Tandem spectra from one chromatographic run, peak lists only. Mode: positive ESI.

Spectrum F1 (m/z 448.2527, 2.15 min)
99.0562 (207), 111.0429 (106), 113.0446 (126), 115.0582 (157), 123.0608 (147), 141.0591 (121), 157.1706 (139), 169.0802 (235), 318.1555 (379), 371.2256 (129), 381.3047 (102), 413.2526 (270), 430.4268 (349), 431.2609 (999)

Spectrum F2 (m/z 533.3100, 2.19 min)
403.2912 (198), 435.0731 (146), 445.3249 (117), 457.3457 (103), 473.3556 (384), 475.4742 (226), 487.2622 (106), 489.4247 (146), 498.3991 (176), 501.2261 (525), 515.2703 (999), 516.3220 (530), 524.7802 (955), 525.5006 (123)

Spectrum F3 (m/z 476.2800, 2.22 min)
111.0216 (40), 113.0025 (85), 123.0252 (84), 157.0573 (58), 346.0902 (111), 399.1481 (80), 401.1697 (43), 413.0702 (64), 416.2071 (47), 441.1222 (240), 457.3904 (38), 458.2397 (161), 459.2188 (999), 468.0293 (40)

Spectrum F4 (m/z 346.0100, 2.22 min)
112.0992 (250), 168.0343 (33), 183.9926 (28), 186.0082 (46), 186.0447 (87), 199.0160 (59), 212.0240 (91), 214.0396 (110), 229.9982 (68), 230.0350 (29), 243.0060 (185), 258.0292 (999), 302.0190 (741), 346.0087 (102)

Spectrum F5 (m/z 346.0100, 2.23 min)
258.0146 (66), 301.9664 (999), 329.2422 (112)

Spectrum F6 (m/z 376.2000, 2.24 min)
99.0659 (304), 111.1333 (54), 113.0664 (87), 123.1260 (81), 141.1055 (64), 157.0327 (489), 215.0584 (52), 299.2293 (67), 313.2097 (108), 331.2329 (120), 341.2087 (341), 357.2273 (54), 358.3525 (305), 359.1947 (999)

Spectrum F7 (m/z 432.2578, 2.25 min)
98.9411 (58), 113.0951 (58), 320.9620 (84), 373.3503 (86), 375.2506 (83), 387.3731 (83), 388.1941 (54), 397.2959 (195), 398.1997 (143), 401.2530 (157), 414.3211 (103), 415.3395 (999), 416.2350 (984), 424.2719 (93)

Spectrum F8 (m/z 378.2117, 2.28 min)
97.1295 (309), 99.1053 (447), 101.0829 (161), 111.0012 (177), 113.0294 (239), 115.0207 (241), 141.0855 (205), 157.0100 (432), 315.2047 (204), 333.2088 (188), 343.1824 (235), 346.2211 (211), 360.2542 (999), 361.1524 (975)

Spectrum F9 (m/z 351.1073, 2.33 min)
91.0059 (434), 112.0078 (510), 123.0799 (999), 134.0717 (449), 137.0960 (663), 155.9988 (451), 204.8264 (415), 305.1140 (557), 329.1097 (497), 333.2397 (648)

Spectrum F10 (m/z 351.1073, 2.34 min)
193.1908 (52), 219.2544 (46), 237.2590 (49), 263.1761 (110), 277.2299 (68), 289.2983 (70), 291.1830 (81), 293.2042 (108), 305.3177 (158), 307.3107 (59), 309.3111 (58), 315.2943 (115), 333.1717 (999), 334.1944 (79)

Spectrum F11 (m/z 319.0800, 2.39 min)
157.1461 (28), 158.1481 (33), 177.2203 (26), 191.1978 (33), 207.0919 (28), 259.3152 (42), 273.2098 (61), 277.2303 (33), 283.1460 (44), 284.2893 (33), 291.3245 (48), 300.2147 (34), 301.2134 (445), 302.1462 (999)

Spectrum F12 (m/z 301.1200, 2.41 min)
227.1179 (27), 241.0970 (186), 255.1127 (999), 257.1281 (25), 283.1075 (326), 301.1198 (169)

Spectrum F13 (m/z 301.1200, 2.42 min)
255.1276 (404), 257.1134 (286), 283.0938 (999)

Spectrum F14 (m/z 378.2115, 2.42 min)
97.0663 (413), 99.0571 (670), 111.1297 (384), 115.0983 (656), 123.0874 (295), 141.1251 (310), 155.1960 (137), 157.0783 (469), 231.2087 (137), 248.2047 (330), 260.9391 (187), 343.2608 (322), 360.3125 (999), 361.2632 (993)

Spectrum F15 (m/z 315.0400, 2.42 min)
118.9868 (22), 189.0288 (15), 219.0392 (52), 227.1180 (26), 253.1339 (6), 255.1127 (39), 269.1283 (35), 283.0106 (112), 285.0867 (5), 287.1388 (60), 297.1234 (41), 300.1101 (18), 315.0367 (999)

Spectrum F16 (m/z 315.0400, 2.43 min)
219.1205 (27), 255.1427 (49), 269.1274 (77), 279.2922 (24), 282.9553 (357), 287.1266 (509), 297.0927 (999), 298.1027 (37), 300.0801 (25)

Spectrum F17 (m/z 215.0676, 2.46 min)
71.0426 (77), 83.0887 (199), 97.0340 (105), 101.0710 (227), 119.0928 (999), 137.0556 (29), 165.0558 (105), 182.9982 (30), 185.1389 (27), 197.1166 (54)

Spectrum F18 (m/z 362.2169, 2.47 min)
97.1127 (108), 99.0688 (168), 101.0972 (127), 111.0672 (91), 113.0722 (177), 115.1179 (69), 123.0490 (81), 157.1159 (109), 298.1456 (499), 329.1768 (124), 330.1852 (999), 344.2266 (257), 345.1515 (809), 362.2195 (679)

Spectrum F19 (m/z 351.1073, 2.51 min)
109.1387 (55), 123.1177 (70), 191.1657 (51), 237.2051 (85), 251.2796 (95), 263.2624 (47), 291.3122 (72), 293.1515 (232), 305.2324 (98), 307.2925 (54), 315.2260 (119), 319.1400 (59), 333.1937 (999), 334.3130 (84)

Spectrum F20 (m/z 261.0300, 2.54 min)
165.0802 (32), 183.0912 (956), 229.0042 (999), 243.2024 (38)

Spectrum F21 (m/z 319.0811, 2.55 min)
157.1828 (234), 158.1415 (110), 165.0466 (106), 243.2536 (116), 244.2087 (108), 259.1921 (319), 260.1517 (142), 261.2603 (198), 273.2742 (142), 275.2075 (166), 277.2418 (127), 300.0984 (153), 301.1467 (999), 302.1716 (759)

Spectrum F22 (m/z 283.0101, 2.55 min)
89.0689 (156), 123.0509 (22), 133.0443 (200), 177.1714 (253), 195.1080 (48), 209.0138 (25), 221.1046 (35), 223.1560 (27), 237.2084 (25), 239.2082 (29), 241.0855 (25), 247.2656 (21), 265.1910 (180), 283.0077 (999)

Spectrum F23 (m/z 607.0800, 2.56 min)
315.0254 (999), 363.2449 (37), 407.0282 (22), 419.3260 (23), 477.3172 (52), 493.3204 (37), 507.3311 (29), 519.3040 (38), 547.2987 (55), 549.1592 (31), 561.5519 (21), 575.3237 (23), 589.2418 (100), 590.2290 (39)

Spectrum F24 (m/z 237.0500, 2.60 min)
109.0878 (39), 113.0719 (40), 119.0930 (63), 123.1009 (86), 137.1138 (22), 175.1620 (31), 177.2168 (150), 179.1609 (184), 191.2229 (109), 193.2236 (22), 195.2275 (58), 201.2471 (57), 204.9951 (206), 219.1266 (999)

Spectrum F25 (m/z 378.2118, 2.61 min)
97.0821 (365), 99.0590 (745), 111.1034 (315), 113.0598 (274), 115.0429 (544), 123.1602 (396), 141.0932 (317), 157.1769 (526), 248.1069 (435), 289.2390 (252), 318.2341 (580), 346.2211 (534), 360.2636 (922), 361.1457 (999)

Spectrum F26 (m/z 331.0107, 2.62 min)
98.9838 (28), 104.9920 (118), 132.9870 (33), 173.0171 (35), 186.0576 (32), 235.1089 (37), 237.0497 (60), 249.0588 (34), 249.1077 (52), 253.1184 (43), 271.0906 (34), 298.9886 (31), 299.1376 (38), 331.0100 (999)

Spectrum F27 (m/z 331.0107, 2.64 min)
203.1381 (71), 231.0700 (107), 249.1382 (423), 253.0853 (217), 263.1034 (100), 271.2598 (139), 273.1559 (97), 285.2074 (70), 295.2107 (78), 298.2408 (180), 299.0278 (999), 312.2267 (82), 313.1640 (661), 314.1480 (136)

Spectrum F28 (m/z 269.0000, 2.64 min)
104.9921 (999), 181.0835 (23), 186.9120 (100), 186.9952 (323), 210.0523 (27)

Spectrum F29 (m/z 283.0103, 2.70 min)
89.0499 (327), 123.1193 (190), 133.0572 (483), 137.1312 (125), 177.1116 (672), 195.1411 (379), 201.1672 (122), 209.0652 (521), 225.1215 (148), 237.2770 (133), 247.2142 (128), 251.0826 (176), 255.1422 (142), 265.1537 (999)

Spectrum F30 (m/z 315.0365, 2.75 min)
181.1325 (45), 187.0343 (60), 197.0985 (34), 219.1035 (46), 226.9420 (46), 233.1323 (185), 255.1085 (203), 269.1741 (112), 271.0465 (48), 282.9827 (999), 283.9377 (32), 287.2008 (289), 297.0560 (643), 298.2628 (77)

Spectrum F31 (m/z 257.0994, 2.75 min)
159.0555 (42), 169.1387 (24), 174.9990 (86), 183.1427 (18), 197.0957 (31), 199.1962 (23), 211.1042 (39), 213.1305 (30), 215.1703 (13), 225.1727 (24), 229.2087 (14), 239.2369 (124), 240.1271 (32), 257.0971 (999)

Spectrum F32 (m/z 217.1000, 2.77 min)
99.1387 (75), 121.0911 (151), 129.0768 (88), 133.1452 (68), 135.1228 (81), 147.1640 (86), 155.0818 (329), 157.1246 (169), 158.1002 (100), 173.1471 (867), 174.1219 (108), 175.1330 (395), 198.2226 (73), 199.1408 (999)

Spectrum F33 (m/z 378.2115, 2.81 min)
97.0536 (234), 99.1339 (401), 111.1010 (239), 115.0471 (319), 141.1250 (345), 157.1255 (315), 248.2099 (257), 290.2647 (298), 318.1437 (372), 343.2224 (164), 346.2735 (175), 359.3434 (216), 360.2524 (895), 361.2030 (999)

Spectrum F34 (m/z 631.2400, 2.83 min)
255.1524 (53), 299.1611 (671), 301.1409 (216), 312.1006 (64), 383.1834 (113), 399.1275 (44), 410.1758 (54), 427.1541 (61), 513.2487 (44), 569.3598 (47), 571.3322 (145), 587.3170 (999), 613.4468 (82), 614.3815 (55)

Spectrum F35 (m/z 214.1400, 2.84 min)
123.1352 (47), 140.1457 (64), 142.0957 (91), 156.0778 (83), 168.1669 (163), 171.0688 (146), 172.2201 (165), 173.0589 (109), 179.0224 (77), 182.1520 (175), 185.1708 (140), 186.0959 (148), 196.2169 (999), 197.0947 (635)

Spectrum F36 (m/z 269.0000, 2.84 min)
104.9920 (999), 123.0415 (248), 123.0805 (50), 155.0678 (79), 169.0847 (50), 181.0833 (403), 186.9117 (156), 186.9952 (233), 195.0998 (46), 209.1163 (62), 211.0951 (52), 237.1103 (49), 251.1270 (46), 251.2009 (49)

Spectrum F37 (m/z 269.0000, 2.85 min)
123.1325 (235), 127.1531 (81), 137.1239 (71), 154.9938 (79), 169.0512 (136), 181.1202 (404), 186.9761 (597), 195.1571 (105), 209.0723 (245), 211.2213 (125), 223.1089 (161), 233.2108 (199), 251.1101 (999), 252.1342 (83)

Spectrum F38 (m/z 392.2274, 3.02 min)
97.1331 (253), 99.0510 (312), 113.0210 (308), 115.1510 (155), 123.0622 (106), 157.0646 (213), 262.2070 (122), 337.0973 (165), 341.2294 (138), 356.3336 (148), 357.1573 (318), 373.3904 (132), 374.2533 (650), 375.1767 (999)

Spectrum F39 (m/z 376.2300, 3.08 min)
97.0782 (106), 99.0379 (355), 113.0299 (95), 115.0555 (76), 127.1486 (42), 157.1027 (389), 169.0520 (56), 299.1685 (54), 313.1748 (49), 316.1985 (47), 331.2188 (49), 341.1666 (332), 358.1074 (232), 359.1590 (999)

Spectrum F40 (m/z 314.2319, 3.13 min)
85.0411 (192), 135.0805 (40), 153.1268 (83), 255.1734 (999), 296.1299 (39), 297.0945 (79)

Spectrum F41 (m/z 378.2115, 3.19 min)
97.1273 (283), 98.9981 (415), 111.0709 (235), 113.0251 (283), 115.1578 (423), 123.0927 (192), 141.1592 (270), 157.0303 (368), 248.1513 (298), 342.4097 (192), 343.2542 (249), 360.1085 (641), 361.1433 (611), 378.2070 (999)

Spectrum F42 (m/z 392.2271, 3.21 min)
97.0873 (207), 99.0271 (237), 101.1161 (99), 111.1011 (107), 113.0137 (249), 115.0424 (116), 123.1636 (98), 127.0965 (138), 149.1566 (105), 157.0387 (227), 332.1996 (110), 357.1595 (374), 374.1240 (680), 375.1604 (999)

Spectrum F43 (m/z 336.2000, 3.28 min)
115.1246 (51), 123.1421 (86), 218.1168 (39), 222.1548 (50), 248.1570 (40), 269.1187 (41), 276.0267 (92), 277.1624 (160), 278.2255 (37), 300.0549 (40), 301.1685 (83), 318.3047 (499), 319.2172 (214), 336.1982 (999)

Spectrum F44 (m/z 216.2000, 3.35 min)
58.0561 (36), 68.0785 (27), 100.1198 (999), 137.0947 (37), 152.1656 (29), 157.9952 (62), 169.9746 (65), 173.0519 (81), 180.1443 (34), 198.1274 (799), 199.2139 (730)

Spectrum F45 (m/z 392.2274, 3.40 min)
99.1031 (202), 101.0545 (100), 111.0360 (110), 113.0150 (229), 115.1430 (153), 157.0574 (208), 167.0967 (86), 262.2169 (126), 329.2031 (101), 332.1102 (106), 357.1774 (260), 373.4082 (102), 374.2511 (636), 375.1371 (999)

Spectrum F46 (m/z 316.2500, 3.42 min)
85.0556 (208), 155.1497 (84), 257.1805 (999), 299.1285 (61)

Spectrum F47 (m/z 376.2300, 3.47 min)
97.1024 (93), 99.0305 (348), 101.0160 (53), 113.0931 (68), 115.0473 (61), 123.0901 (62), 157.0190 (444), 169.1286 (74), 299.0706 (90), 301.1829 (49), 316.3276 (49), 341.1584 (342), 358.3335 (205), 359.1374 (999)

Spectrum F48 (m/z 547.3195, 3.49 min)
289.1137 (74), 417.2094 (393), 427.1998 (95), 449.2215 (114), 459.3011 (157), 487.1834 (238), 489.2794 (175), 503.3979 (75), 511.2001 (114), 512.3007 (173), 515.3602 (95), 529.2295 (999), 530.2770 (687), 538.6633 (84)

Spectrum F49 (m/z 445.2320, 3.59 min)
271.1443 (124), 313.2525 (136), 368.2860 (78), 381.2065 (100), 384.9075 (169), 399.2386 (187), 400.3123 (94), 409.3849 (179), 410.3005 (114), 426.4626 (181), 427.2680 (999), 428.2747 (492), 429.0884 (311), 436.7290 (325)

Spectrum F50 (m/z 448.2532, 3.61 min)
99.0532 (147), 109.1139 (126), 113.1041 (126), 115.1319 (244), 123.1508 (174), 141.1535 (154), 157.0767 (194), 169.1734 (352), 318.2719 (414), 371.2469 (158), 413.2516 (299), 429.4917 (184), 430.4271 (401), 431.2276 (999)

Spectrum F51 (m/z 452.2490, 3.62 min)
99.0621 (208), 113.0946 (238), 123.1019 (110), 157.1606 (143), 388.2138 (565), 392.2455 (137), 395.1404 (195), 396.1399 (689), 416.4140 (102), 417.2480 (85), 418.3552 (93), 433.3524 (158), 434.3020 (999), 435.2733 (659)

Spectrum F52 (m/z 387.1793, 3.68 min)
97.0771 (40), 105.0626 (999), 119.0730 (66), 127.0115 (148), 145.0502 (52), 233.0853 (54), 245.0882 (47), 255.1554 (46), 263.0725 (188), 265.1123 (121), 281.0800 (486), 331.2437 (31), 369.2185 (164), 370.2818 (40)

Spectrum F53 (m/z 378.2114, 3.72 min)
97.1037 (344), 99.0829 (487), 111.1402 (228), 113.0090 (247), 115.0939 (331), 123.0372 (266), 137.1333 (133), 141.1456 (276), 157.1237 (370), 248.1670 (282), 318.2912 (145), 360.3512 (818), 361.2938 (811), 378.2153 (999)

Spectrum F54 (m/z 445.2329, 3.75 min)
271.1771 (365), 311.3116 (76), 313.1605 (105), 325.1246 (72), 385.2138 (175), 387.2551 (107), 399.3386 (219), 400.2135 (87), 409.3593 (165), 410.2048 (151), 427.2157 (999), 428.2460 (717), 429.1171 (384), 436.8640 (266)

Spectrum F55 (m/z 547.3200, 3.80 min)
417.2389 (430), 418.2790 (127), 449.1795 (86), 459.3382 (103), 487.2582 (221), 489.2242 (129), 501.4482 (69), 503.2218 (102), 512.2646 (147), 515.2996 (82), 528.6339 (221), 529.3537 (782), 530.2871 (769), 547.3178 (999)

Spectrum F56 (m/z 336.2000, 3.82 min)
97.1186 (99), 99.0972 (92), 101.1180 (65), 115.1115 (142), 123.1366 (112), 222.1737 (104), 248.2490 (72), 258.1329 (66), 276.2165 (115), 290.2745 (81), 300.3695 (92), 301.2673 (131), 318.2439 (999), 319.1284 (397)

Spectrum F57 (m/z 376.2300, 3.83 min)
97.0587 (131), 99.0326 (427), 113.0431 (121), 115.0370 (74), 123.0815 (64), 138.8334 (61), 157.0547 (533), 169.1438 (76), 299.2140 (73), 313.0862 (67), 341.2620 (486), 344.1880 (57), 358.3134 (234), 359.1996 (999)

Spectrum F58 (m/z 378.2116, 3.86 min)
97.0117 (593), 99.1385 (745), 101.1026 (247), 111.1189 (258), 113.0285 (547), 115.0684 (534), 123.1136 (352), 141.1772 (295), 155.1315 (159), 157.0290 (469), 248.1560 (340), 343.2299 (235), 360.1679 (962), 361.1449 (999)

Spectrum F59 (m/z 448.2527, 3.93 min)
97.0604 (171), 99.0153 (172), 111.0483 (134), 113.0848 (120), 115.0766 (186), 123.0042 (174), 157.1018 (136), 169.1262 (259), 318.1543 (371), 392.1061 (208), 413.1662 (299), 429.3081 (181), 430.3261 (433), 431.1833 (999)

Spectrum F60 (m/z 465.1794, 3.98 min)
331.1701 (38), 377.2351 (35), 387.2013 (607), 405.3292 (21), 409.1288 (386), 433.1915 (999), 447.3249 (66)

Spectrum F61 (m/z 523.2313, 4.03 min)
323.1884 (110), 335.2425 (107), 337.2089 (144), 393.1729 (165), 409.2477 (110), 435.3424 (225), 463.1330 (448), 465.1826 (999), 477.2234 (139), 487.4074 (107), 504.5750 (258), 505.3509 (899), 506.1880 (175), 514.7867 (119)

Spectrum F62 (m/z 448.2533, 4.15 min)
97.0715 (147), 99.0435 (175), 111.0451 (94), 113.0100 (133), 115.0819 (177), 123.1467 (151), 157.0598 (158), 169.0989 (270), 318.2175 (400), 371.2130 (174), 392.1377 (740), 413.2290 (299), 429.6883 (180), 431.2705 (999)

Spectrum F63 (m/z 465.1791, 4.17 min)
331.1313 (38), 377.0645 (25), 387.1638 (624), 409.0963 (441), 433.1423 (999)

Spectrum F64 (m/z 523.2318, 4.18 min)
279.2478 (88), 323.1756 (98), 349.0587 (118), 393.2287 (217), 407.3118 (88), 409.2415 (138), 423.3394 (148), 435.3947 (156), 463.2472 (348), 465.2160 (999), 479.1487 (120), 487.3612 (96), 505.3657 (504), 506.2618 (114)

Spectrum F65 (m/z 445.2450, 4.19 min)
123.1023 (74), 165.0711 (76), 311.2733 (113), 313.0436 (164), 357.2559 (103), 385.2011 (235), 387.1957 (119), 399.2910 (203), 409.2980 (191), 426.3705 (103), 427.2720 (999), 428.2435 (605), 429.1373 (418), 436.7276 (366)

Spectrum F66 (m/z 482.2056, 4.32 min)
237.0976 (35), 251.2018 (40), 351.2543 (53), 352.2277 (52), 381.1960 (44), 383.3945 (36), 393.2719 (51), 421.3651 (59), 422.2407 (73), 423.1620 (47), 424.2258 (51), 463.3285 (137), 464.4493 (437), 465.2122 (999)

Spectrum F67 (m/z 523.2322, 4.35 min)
179.0527 (31), 237.2213 (33), 291.1842 (34), 335.1708 (37), 365.2059 (67), 393.3464 (69), 403.2335 (32), 435.2653 (46), 449.3135 (34), 463.2453 (88), 465.1937 (999), 487.3089 (50), 504.4594 (57), 505.3914 (251)

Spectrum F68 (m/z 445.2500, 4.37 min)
255.0755 (82), 347.2125 (82), 381.2531 (83), 385.2202 (198), 387.2513 (123), 399.2426 (144), 400.4680 (140), 409.2301 (229), 410.1462 (102), 426.3974 (110), 427.2727 (999), 428.2080 (631), 429.0897 (361), 436.8152 (230)

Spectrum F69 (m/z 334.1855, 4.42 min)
97.1248 (255), 101.0779 (229), 109.1411 (144), 113.1105 (248), 115.1139 (238), 123.1151 (173), 141.1815 (132), 149.0841 (126), 157.0518 (256), 169.1565 (305), 171.0916 (281), 271.2361 (162), 316.2549 (600), 317.2268 (999)

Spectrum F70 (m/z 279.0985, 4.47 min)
123.0472 (59), 135.1096 (47), 137.1675 (77), 149.1704 (46), 165.2129 (54), 195.2383 (47), 201.1797 (49), 205.1176 (64), 219.1689 (91), 221.1492 (136), 233.2193 (119), 237.2607 (40), 243.2264 (196), 261.2177 (999)

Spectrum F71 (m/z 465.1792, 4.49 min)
331.1827 (40), 377.0994 (23), 387.2253 (647), 409.1217 (256), 433.1879 (999)

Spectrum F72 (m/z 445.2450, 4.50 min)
255.1746 (93), 315.1115 (89), 347.1267 (194), 385.3380 (219), 387.3190 (99), 399.3086 (143), 400.3050 (80), 401.3643 (126), 409.4160 (260), 425.8840 (88), 427.2001 (999), 428.3646 (723), 429.1077 (350), 436.9030 (281)

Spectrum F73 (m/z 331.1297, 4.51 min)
83.0713 (97), 101.1334 (47), 174.9997 (682), 181.0299 (60), 227.0382 (96), 231.0534 (440), 275.0473 (999), 301.1852 (27), 313.1930 (101)

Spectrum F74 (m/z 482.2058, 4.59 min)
295.1629 (29), 421.2744 (28), 422.2405 (36), 423.2979 (28), 436.3021 (27), 446.3712 (22), 447.3104 (44), 463.4857 (43), 464.3393 (189), 465.1960 (999)

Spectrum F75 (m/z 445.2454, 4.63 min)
197.1388 (137), 326.2660 (148), 345.3211 (180), 347.1170 (141), 385.4479 (135), 387.2757 (240), 399.4665 (144), 401.4171 (132), 409.3361 (137), 426.6734 (132), 427.3619 (999), 428.2511 (605), 428.9869 (305), 436.9228 (160)

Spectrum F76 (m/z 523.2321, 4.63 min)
295.3042 (65), 307.1761 (69), 335.2559 (67), 349.3640 (64), 351.1501 (87), 385.3044 (67), 393.0873 (126), 409.3222 (125), 435.3692 (64), 463.3453 (233), 464.0834 (73), 465.2244 (999), 505.3400 (491), 506.2527 (72)

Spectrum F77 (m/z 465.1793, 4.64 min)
331.1647 (29), 377.1145 (27), 387.2152 (642), 409.1299 (272), 433.1765 (999), 447.3129 (33)

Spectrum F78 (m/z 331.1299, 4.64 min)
83.1142 (101), 101.0851 (49), 174.9896 (703), 181.0458 (57), 227.0120 (80), 231.0659 (402), 275.0395 (999), 301.1037 (31), 313.1909 (54)

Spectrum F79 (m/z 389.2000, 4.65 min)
175.0148 (24), 233.0822 (21), 277.0725 (40), 331.1349 (23), 332.1336 (303), 333.1357 (999), 389.1978 (368)

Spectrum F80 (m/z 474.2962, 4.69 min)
123.0113 (80), 169.1519 (64), 343.2799 (70), 344.3415 (74), 387.1680 (368), 397.2084 (101), 423.3957 (68), 429.2809 (71), 437.3516 (73), 438.4769 (84), 439.2421 (384), 455.3721 (171), 456.4478 (281), 457.2737 (999)

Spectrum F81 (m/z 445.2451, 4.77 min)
165.1049 (166), 313.1934 (177), 325.3928 (98), 328.1886 (127), 331.1278 (141), 341.2770 (115), 363.2613 (82), 385.2345 (199), 401.1760 (188), 409.2308 (302), 427.3821 (999), 428.3618 (652), 429.1133 (640), 436.8516 (267)

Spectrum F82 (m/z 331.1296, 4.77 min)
83.0880 (98), 174.9864 (651), 181.0568 (77), 227.0290 (91), 231.0296 (373), 275.0749 (999), 313.2138 (55), 314.1915 (23)

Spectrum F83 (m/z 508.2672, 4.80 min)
122.0841 (999), 123.0741 (196), 157.1600 (145), 339.2785 (164), 378.3257 (138), 448.3198 (203), 449.2511 (147), 453.2691 (145), 457.3343 (158), 463.3635 (122), 473.2527 (219), 489.4272 (452), 490.3699 (833), 491.2894 (674)

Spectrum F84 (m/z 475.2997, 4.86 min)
99.0603 (49), 111.1146 (49), 113.0800 (82), 123.0846 (78), 157.0607 (82), 181.1628 (41), 215.1199 (51), 346.2501 (133), 399.2073 (88), 416.2797 (52), 441.2838 (150), 457.3759 (96), 458.3397 (185), 459.2517 (999)

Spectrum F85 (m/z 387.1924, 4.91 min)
255.1774 (24), 331.1398 (999), 351.3230 (49), 369.2800 (151), 370.1388 (27)

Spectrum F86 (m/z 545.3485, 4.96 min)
355.2780 (126), 415.1964 (310), 447.1368 (119), 455.5229 (163), 457.1769 (145), 468.4576 (170), 469.3320 (119), 485.3025 (316), 487.2855 (400), 509.4154 (188), 510.3017 (304), 526.7493 (240), 527.4213 (999), 528.3447 (622)

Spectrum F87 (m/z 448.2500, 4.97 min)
97.0689 (135), 99.0536 (147), 113.0585 (141), 115.0725 (130), 123.0824 (189), 141.1801 (129), 157.1452 (183), 169.1879 (285), 318.2646 (301), 371.2273 (132), 413.2525 (273), 429.3473 (302), 430.3419 (610), 431.2209 (999)

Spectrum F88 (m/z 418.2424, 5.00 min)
97.0904 (81), 99.0710 (133), 101.0645 (49), 109.1116 (66), 111.1325 (62), 113.1066 (93), 123.1437 (98), 157.1120 (99), 169.0794 (60), 341.2365 (141), 358.2310 (87), 373.2676 (58), 383.1912 (204), 401.2431 (999)

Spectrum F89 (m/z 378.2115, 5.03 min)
99.0782 (671), 101.0858 (326), 111.1178 (378), 115.1390 (644), 123.1360 (342), 139.0482 (166), 141.0778 (373), 142.1458 (247), 155.1927 (231), 157.1158 (528), 248.1987 (477), 343.3221 (307), 360.2986 (999), 361.2006 (714)

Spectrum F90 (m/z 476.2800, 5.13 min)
99.0379 (45), 111.0556 (43), 112.9843 (80), 123.1077 (59), 157.0865 (83), 329.1895 (49), 346.3049 (128), 399.2188 (90), 416.1447 (49), 420.2038 (48), 441.1978 (173), 457.3183 (124), 458.4475 (241), 459.2614 (999)

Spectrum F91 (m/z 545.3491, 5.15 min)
415.2750 (264), 450.2184 (124), 455.4994 (117), 468.4082 (129), 469.3266 (141), 485.2680 (351), 486.3865 (128), 487.3885 (239), 489.2852 (443), 499.4130 (135), 501.3127 (148), 510.3725 (276), 527.3077 (999), 528.3522 (543)

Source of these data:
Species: Homo sapiens
Mass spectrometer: LTQ Velos ETD
Sample: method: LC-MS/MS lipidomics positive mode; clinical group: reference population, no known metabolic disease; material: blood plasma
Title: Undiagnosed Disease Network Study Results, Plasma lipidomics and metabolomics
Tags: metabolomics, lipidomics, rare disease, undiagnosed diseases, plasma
